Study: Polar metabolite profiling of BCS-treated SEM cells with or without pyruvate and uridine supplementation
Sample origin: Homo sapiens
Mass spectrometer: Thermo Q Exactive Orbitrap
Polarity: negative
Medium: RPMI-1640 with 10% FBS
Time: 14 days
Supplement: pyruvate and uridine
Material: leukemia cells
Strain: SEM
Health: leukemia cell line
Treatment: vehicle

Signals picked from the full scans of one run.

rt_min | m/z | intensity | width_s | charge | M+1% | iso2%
7.18 | 555.003 | 1.1e5 | 4 | - | - | -
7.18 | 284.041 | 1.0e5 | 6 | - | - | -
7.18 | 449.066 | 9.4e4 | 9 | - | - | -
7.18 | 365.187 | 9.1e4 | 5 | - | - | -
7.18 | 261.010 | 7.1e4 | 4 | - | - | -
7.18 | 291.008 | 9.1e5 | 8 | - | - | -
7.18 | 120.999 | 8.0e5 | 10 | - | - | -
7.18 | 730.991 | 6.4e5 | 6 | 1 | 29 | -
7.18 | 744.988 | 4.2e5 | 7 | - | - | -
7.18 | 386.972 | 3.9e5 | 7 | 1 | 18 | -
7.18 | 557.019 | 3.5e5 | 6 | 1 | 30 | 13
7.18 | 381.969 | 2.9e5 | 8 | - | - | -
7.18 | 363.038 | 2.7e5 | 8 | - | - | -
7.18 | 365.176 | 2.6e5 | 7 | - | - | -
7.18 | 368.983 | 2.4e5 | 9 | - | - | -
7.18 | 189.040 | 2.0e5 | 10 | - | - | -
7.18 | 774.961 | 2.0e5 | 9 | - | - | -
7.18 | 307.003 | 2.0e5 | 7 | - | - | -
7.18 | 256.046 | 1.9e5 | 8 | - | - | -
7.18 | 571.016 | 1.9e5 | 9 | 1 | 24 | -
7.18 | 368.992 | 1.7e5 | 9 | - | - | -
7.18 | 139.999 | 1.6e5 | 7 | - | - | -
7.18 | 273.025 | 1.5e5 | 7 | - | - | -
7.18 | 439.044 | 1.5e5 | 6 | - | - | -
7.18 | 201.113 | 1.4e5 | 12 | - | - | -
7.18 | 333.046 | 1.3e5 | 8 | - | - | -
7.18 | 116.983 | 1.1e5 | 6 | - | - | -
7.18 | 74.025 | 1.0e5 | 12 | - | - | -
7.18 | 475.073 | 1.0e5 | 9 | - | - | -
7.18 | 229.958 | 9.7e4 | 9 | - | - | -
7.18 | 362.042 | 9.3e4 | 4 | - | - | -
7.18 | 201.040 | 8.7e4 | 9 | - | - | -
7.18 | 395.047 | 8.6e4 | 6 | - | - | -
7.18 | 217.083 | 8.4e4 | 7 | - | - | -
7.18 | 335.059 | 7.8e4 | 75 | - | - | -
7.18 | 322.980 | 6.9e4 | 13 | - | - | -
7.18 | 156.030 | 6.7e4 | 9 | - | - | -
7.18 | 86.025 | 6.4e4 | 23 | - | - | -
7.18 | 109.040 | 6.4e4 | 20 | - | - | -
7.20 | 378.988 | 1.0e6 | 9 | 1 | 17 | -
